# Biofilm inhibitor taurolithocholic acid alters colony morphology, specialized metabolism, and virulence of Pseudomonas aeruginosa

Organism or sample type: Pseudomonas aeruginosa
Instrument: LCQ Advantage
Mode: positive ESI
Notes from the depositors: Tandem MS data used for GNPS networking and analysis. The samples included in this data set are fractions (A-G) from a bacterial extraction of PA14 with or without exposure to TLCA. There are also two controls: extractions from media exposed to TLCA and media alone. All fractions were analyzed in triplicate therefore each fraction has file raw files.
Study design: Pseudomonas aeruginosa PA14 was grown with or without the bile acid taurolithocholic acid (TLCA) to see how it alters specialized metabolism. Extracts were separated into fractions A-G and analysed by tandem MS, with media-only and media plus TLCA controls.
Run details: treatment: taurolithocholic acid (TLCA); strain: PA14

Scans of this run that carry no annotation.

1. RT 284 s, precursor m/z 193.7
```text
104.7   6
107.9   5
108.6   3
116.7   9
131.6   6
134.9   11
147.8   2
149.8   5
151.7   3
161.6   24
163.4   19
164.6   8
174.4   6
175.0   19
176.1   8
176.8   15
178.7   10
179.6   100
193.4   6
```

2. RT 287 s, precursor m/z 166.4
```text
56.6   7
73.7   6
93.8   7
94.8   16
104.7   29
105.7   5
106.6   12
120.9   12
133.9   4
134.7   36
138.9   23
146.7   18
147.6   9
148.6   100
149.8   20
152.6   78
```

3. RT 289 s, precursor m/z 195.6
```text
90.3   5
106.4   5
120.1   8
124.9   5
132.6   9
134.8   8
146.7   3
148.9   7
150.8   4
152.7   14
162.7   49
163.6   100
166.9   11
167.5   5
175.8   7
176.8   8
178.5   22
179.5   12
180.5   44
181.3   91
195.8   19
```

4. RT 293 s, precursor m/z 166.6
```text
67.7   5
94.8   6
103.7   4
104.8   100
118.5   6
119.7   6
120.6   6
122.6   3
124.7   9
130.5   21
132.6   10
133.6   38
134.6   22
138.9   32
148.1   20
148.7   93
151.4   21
152.5   56
166.9   7
```

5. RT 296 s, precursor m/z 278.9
```text
121.5   7
148.7   44
166.7   57
190.3   22
203.1   12
204.4   100
248.9   2
251.8   3
260.8   14
268.3   3
```

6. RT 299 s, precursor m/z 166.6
```text
96.6   5
98.1   11
104.7   66
108.7   3
110.7   23
119.8   31
120.8   29
122.8   7
130.5   9
131.5   9
133.5   24
139.5   7
147.7   35
148.7   100
149.7   18
151.5   11
152.6   44
166.9   32
```

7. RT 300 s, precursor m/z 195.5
```text
105.9   22
120.1   7
132.0   7
132.9   4
148.6   13
150.8   8
162.7   100
163.5   44
167.9   20
176.4   23
178.6   35
180.2   32
181.0   72
186.4   6
195.9   23
```

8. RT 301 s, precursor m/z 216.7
```text
110.4   15
120.8   15
126.8   11
127.6   8
136.6   6
142.8   6
146.0   6
159.5   10
184.6   10
185.8   14
187.5   6
197.8   4
198.8   100
199.5   13
202.6   10
206.4   9
216.5   16
```

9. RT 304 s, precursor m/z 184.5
```text
71.4   9
82.7   6
85.9   4
89.7   4
120.7   3
128.7   10
151.2   3
152.5   9
154.6   28
155.7   100
156.7   16
164.3   7
166.9   60
167.8   5
```

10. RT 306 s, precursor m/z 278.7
```text
148.8   64
166.7   31
202.6   9
204.4   100
228.8   8
243.1   10
250.7   6
259.6   4
264.4   27
```

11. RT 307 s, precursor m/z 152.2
```text
106.8   31
108.8   10
111.0   5
124.1   3
125.0   21
133.3   26
134.7   100
```

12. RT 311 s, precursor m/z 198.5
```text
80.8   28
110.5   14
124.6   62
126.3   13
127.9   28
143.0   4
154.6   7
156.6   18
161.6   29
162.8   26
166.6   26
170.7   19
180.8   100
183.1   11
184.4   13
198.8   16
```

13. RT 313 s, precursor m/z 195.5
```text
78.6   9
88.5   18
106.7   20
119.8   21
132.9   4
136.7   10
139.0   7
148.5   5
162.8   41
163.6   29
166.7   41
167.4   5
176.7   31
178.9   13
180.4   25
181.4   100
```

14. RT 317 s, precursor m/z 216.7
```text
108.9   5
110.2   47
127.6   6
128.5   7
155.1   6
175.0   7
180.5   4
184.7   17
198.6   100
199.6   5
207.5   30
213.0   5
216.8   60
```

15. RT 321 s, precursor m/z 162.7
```text
56.7   9
88.3   6
102.5   7
103.2   9
104.9   14
105.8   5
106.6   59
130.5   17
131.5   3
134.6   32
141.6   4
144.6   54
145.8   5
148.5   16
149.5   7
162.7   100
```

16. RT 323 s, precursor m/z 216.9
```text
69.8   9
82.9   11
110.9   10
122.9   6
126.8   6
128.1   11
129.0   4
171.9   11
172.5   5
184.6   5
188.6   9
198.6   100
207.3   8
214.3   3
217.0   19
```

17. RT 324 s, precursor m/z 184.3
```text
70.9   16
84.9   4
113.8   2
123.9   5
127.8   3
148.0   5
154.6   23
155.7   100
156.8   18
165.8   15
166.9   16
169.5   9
```

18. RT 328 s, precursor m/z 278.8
```text
112.4   16
146.8   17
148.9   47
166.6   48
203.8   2
204.6   100
222.8   10
233.8   10
235.9   3
264.5   6
279.1   4
```

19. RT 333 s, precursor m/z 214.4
```text
122.9   17
126.7   12
151.1   8
157.5   100
158.5   29
168.5   13
169.1   4
178.9   26
181.8   16
183.5   26
195.1   12
196.0   21
196.9   63
214.8   19
```

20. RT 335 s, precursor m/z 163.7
```text
62.6   6
86.7   9
88.7   30
103.3   5
106.6   84
117.6   21
119.3   8
123.8   9
130.7   28
131.7   22
133.5   100
136.6   40
145.6   6
149.3   84
152.6   6
164.1   20
```

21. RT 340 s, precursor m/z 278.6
```text
148.9   24
166.9   8
179.7   2
204.6   100
222.3   5
250.6   6
260.8   12
261.8   4
263.4   18
```

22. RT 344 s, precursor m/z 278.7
```text
126.9   8
148.7   82
150.9   17
156.7   5
166.6   16
174.7   10
176.3   3
204.5   100
208.0   3
209.0   4
264.3   13
278.7   3
```

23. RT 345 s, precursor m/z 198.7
```text
125.0   8
142.7   19
149.0   11
154.9   15
163.0   43
166.5   48
170.9   8
179.4   4
180.7   100
183.9   5
199.0   42
```

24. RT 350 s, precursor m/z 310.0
```text
103.6   67
104.8   17
171.1   10
180.8   53
200.5   11
226.6   10
228.6   6
236.4   11
244.1   54
244.8   11
251.7   9
266.4   33
279.5   25
281.6   23
286.3   100
291.8   36
295.5   46
300.0   22
301.9   39
309.9   29
```

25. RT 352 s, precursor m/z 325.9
```text
116.0   11
127.0   6
182.7   5
210.7   100
213.0   29
225.8   13
252.7   6
275.3   9
282.6   10
293.1   8
297.5   21
308.6   6
314.5   5
326.1   11
```

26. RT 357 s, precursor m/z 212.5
```text
106.8   16
113.8   27
132.9   9
135.1   2
142.6   7
149.9   60
150.7   19
154.6   6
166.4   17
168.8   25
170.4   23
176.9   39
180.8   14
185.0   13
188.5   7
194.8   100
198.5   26
212.9   9
```

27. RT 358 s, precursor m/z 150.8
```text
44.8   50
88.7   36
104.7   37
106.9   79
108.7   69
117.6   26
120.6   43
132.7   100
133.8   24
138.3   51
140.5   40
151.1   94
```

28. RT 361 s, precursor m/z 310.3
```text
103.6   50
115.0   12
128.6   26
129.8   15
164.9   26
170.9   7
172.9   18
177.8   11
181.0   17
185.1   7
193.4   22
212.7   27
219.0   16
228.8   83
244.4   6
286.3   100
287.0   45
292.5   31
295.2   16
301.3   91
302.0   38
```

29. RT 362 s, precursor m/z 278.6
```text
120.8   5
140.7   9
148.7   39
166.5   47
172.9   4
203.1   6
204.4   100
235.7   5
238.2   10
260.9   6
263.5   4
265.1   3
276.2   6
279.0   24
```

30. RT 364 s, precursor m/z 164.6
```text
89.8   5
101.6   13
102.7   6
104.4   6
106.9   7
119.7   11
120.6   10
122.6   12
131.6   3
132.7   36
133.7   6
135.8   3
136.9   5
146.7   15
149.5   59
150.6   100
164.9   30
```

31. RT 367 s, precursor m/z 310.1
```text
103.7   100
114.9   13
129.9   20
198.8   16
200.6   12
216.9   12
226.6   9
228.8   10
234.7   32
244.5   88
250.8   12
254.5   23
265.0   19
278.0   16
280.6   12
285.9   90
291.0   11
292.7   63
294.1   11
295.4   81
296.5   17
300.3   20
```

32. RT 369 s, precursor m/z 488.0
```text
215.6   10
217.0   7
226.0   28
227.0   6
243.9   100
244.8   59
335.9   10
341.1   35
355.8   10
373.1   7
441.8   9
471.3   6
478.3   9
488.1   39
```

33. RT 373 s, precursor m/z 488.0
```text
146.8   7
217.1   6
243.9   100
244.7   20
340.9   63
341.6   8
364.6   4
406.5   5
470.0   7
473.1   4
488.0   22
```

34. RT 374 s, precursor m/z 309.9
```text
103.7   100
120.8   18
127.0   20
164.6   9
182.9   13
198.5   18
200.7   28
225.3   51
228.8   35
232.2   17
243.8   13
244.6   25
263.8   17
266.4   24
277.5   8
282.1   11
286.3   30
287.8   8
291.7   7
295.2   73
301.4   46
310.0   44
```

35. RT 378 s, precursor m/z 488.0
```text
146.7   20
226.5   3
243.8   70
244.7   46
313.5   2
340.9   100
341.5   3
342.2   5
389.8   16
400.9   3
420.2   4
446.1   9
487.9   14
```

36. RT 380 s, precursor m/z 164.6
```text
104.8   14
120.7   22
131.5   25
132.7   35
133.6   22
134.7   16
136.7   4
145.7   16
146.7   54
149.5   87
150.1   27
150.7   22
164.9   100
```

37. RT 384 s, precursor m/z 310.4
```text
103.5   100
128.8   37
168.8   9
172.7   12
200.6   23
213.1   15
214.4   15
219.0   8
220.6   16
228.5   55
243.7   12
244.4   22
245.4   11
272.5   12
277.0   46
281.4   17
285.9   83
286.8   70
293.1   25
294.9   13
301.5   58
302.8   12
```

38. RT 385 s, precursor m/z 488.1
```text
146.8   11
243.9   82
244.8   73
341.0   100
342.0   7
347.5   3
373.2   20
447.1   12
470.7   11
488.1   47
```

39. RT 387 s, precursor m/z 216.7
```text
127.8   9
128.5   15
132.7   24
155.0   23
155.7   5
156.9   11
159.8   11
184.6   25
188.5   18
190.6   13
195.5   23
198.5   100
199.5   4
207.2   21
216.9   54
```

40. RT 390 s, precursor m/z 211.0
```text
86.7   4
95.0   4
122.8   3
134.9   6
148.7   100
152.6   7
165.6   5
166.8   28
171.2   6
174.8   11
183.0   4
192.8   13
196.1   4
197.8   4
210.9   68
```

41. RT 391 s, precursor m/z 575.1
```text
197.7   6
209.1   5
225.7   18
244.7   17
245.6   3
312.7   9
313.7   3
330.9   100
332.0   27
341.9   4
358.5   3
428.1   41
441.8   4
469.9   24
471.0   6
493.7   5
527.8   3
545.0   6
550.5   11
557.1   18
558.2   12
575.0   80
```

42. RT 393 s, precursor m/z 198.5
```text
66.7   13
85.8   3
110.4   20
112.9   16
125.7   7
141.8   4
152.9   4
160.7   5
162.5   4
166.6   9
179.9   48
180.7   100
183.4   4
184.4   17
```

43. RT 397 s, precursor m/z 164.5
```text
93.6   22
103.0   7
104.6   53
105.6   8
107.0   9
107.9   24
119.7   18
122.9   6
124.8   46
131.6   49
132.7   54
133.5   54
134.5   11
136.7   10
146.5   90
148.4   5
149.5   38
150.5   100
164.8   53
```

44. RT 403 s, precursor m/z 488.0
```text
146.7   12
217.0   10
243.7   100
244.6   42
340.9   53
387.5   3
388.8   24
407.5   10
471.0   41
477.1   25
488.0   59
```

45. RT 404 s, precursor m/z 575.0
```text
217.1   6
225.8   20
244.8   6
295.9   4
313.0   11
330.8   100
331.9   2
342.0   3
400.8   28
428.0   38
442.1   11
470.1   35
471.0   10
478.0   5
492.3   9
495.2   3
542.7   3
556.8   26
558.2   7
559.1   5
565.4   5
575.1   35
```

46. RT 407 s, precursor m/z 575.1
```text
216.9   3
224.8   4
225.7   24
235.0   2
244.6   13
245.8   9
312.9   13
330.9   100
331.9   7
342.0   6
343.7   8
411.0   3
414.8   4
428.1   39
428.9   8
443.0   3
469.9   32
471.0   7
494.9   8
539.0   3
557.2   14
575.1   55
```

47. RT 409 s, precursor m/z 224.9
```text
118.8   15
147.1   6
166.7   27
181.0   64
187.9   4
189.0   30
189.9   26
192.8   2
194.6   5
196.7   34
206.2   5
206.8   100
207.7   12
224.9   84
```

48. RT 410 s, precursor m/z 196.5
```text
84.6   4
111.9   5
122.6   2
136.7   12
152.6   10
160.7   3
163.6   100
164.2   4
168.9   7
174.6   2
178.7   21
181.4   64
196.9   24
```

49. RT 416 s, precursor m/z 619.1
```text
225.9   9
244.0   12
347.7   2
373.0   12
376.0   10
390.9   31
491.0   6
506.2   7
556.5   12
588.8   11
601.1   75
619.2   100
```

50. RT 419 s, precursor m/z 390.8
```text
112.5   2
129.9   3
148.9   100
166.7   48
259.2   3
260.4   9
277.7   2
278.6   84
```

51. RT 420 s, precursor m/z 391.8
```text
112.5   4
148.9   78
166.6   46
244.7   2
258.1   2
259.1   3
259.9   7
260.5   27
278.6   100
```

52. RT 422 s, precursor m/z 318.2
```text
216.7   4
226.0   4
226.7   5
240.9   5
242.0   4
243.8   7
248.6   13
254.9   13
259.5   5
261.6   11
263.5   38
272.8   5
279.1   12
283.0   9
286.0   100
300.1   8
301.3   5
303.7   20
306.9   5
307.8   9
309.1   38
309.7   6
```

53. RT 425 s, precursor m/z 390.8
```text
112.3   2
148.9   100
163.0   3
166.7   57
244.2   5
260.2   11
277.8   2
278.6   61
372.8   2
```

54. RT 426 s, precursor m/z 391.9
```text
112.4   4
148.9   100
166.6   44
180.9   3
244.7   4
260.3   35
261.4   5
277.7   5
278.6   100
279.6   7
```

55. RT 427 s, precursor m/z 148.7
```text
63.5   12
72.5   8
89.8   4
102.3   3
116.7   92
120.6   18
129.9   24
130.8   11
133.2   4
134.5   63
138.5   41
148.8   100
```

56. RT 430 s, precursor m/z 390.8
```text
112.6   2
148.9   100
166.7   58
243.8   2
244.7   7
260.4   24
278.1   5
278.7   68
```

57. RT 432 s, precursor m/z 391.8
```text
112.6   3
148.9   100
150.0   2
165.6   2
166.7   50
258.8   3
259.9   12
260.5   23
277.7   2
278.7   77
279.7   3
```

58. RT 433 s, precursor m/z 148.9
```text
102.9   7
105.1   3
114.0   7
115.9   10
116.6   100
120.3   10
131.3   6
133.6   3
134.4   71
138.5   7
148.8   90
```

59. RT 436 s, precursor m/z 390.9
```text
112.4   2
148.9   100
166.6   46
244.1   4
244.9   3
260.4   11
277.9   2
278.7   70
```

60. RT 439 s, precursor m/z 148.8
```text
58.9   22
72.5   4
104.9   13
116.5   55
117.2   2
120.7   20
129.9   9
130.6   8
134.4   100
137.7   6
138.7   25
148.8   82
```

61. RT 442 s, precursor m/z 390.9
```text
146.8   4
148.9   100
166.7   50
243.9   2
244.8   8
260.4   17
277.3   2
277.9   6
278.6   68
```

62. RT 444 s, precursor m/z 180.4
```text
86.6   5
104.8   10
105.7   5
121.7   10
125.0   7
134.7   29
148.6   51
150.6   5
152.8   9
161.8   3
162.7   100
165.6   9
172.4   4
180.2   39
```

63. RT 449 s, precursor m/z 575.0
```text
217.9   4
225.9   17
233.9   21
244.7   12
247.3   5
295.8   6
312.9   10
331.0   100
331.8   13
341.7   8
428.0   53
429.1   15
452.7   7
469.8   53
470.9   10
511.7   7
519.1   4
540.0   4
557.1   31
558.1   12
565.7   5
575.2   24
```
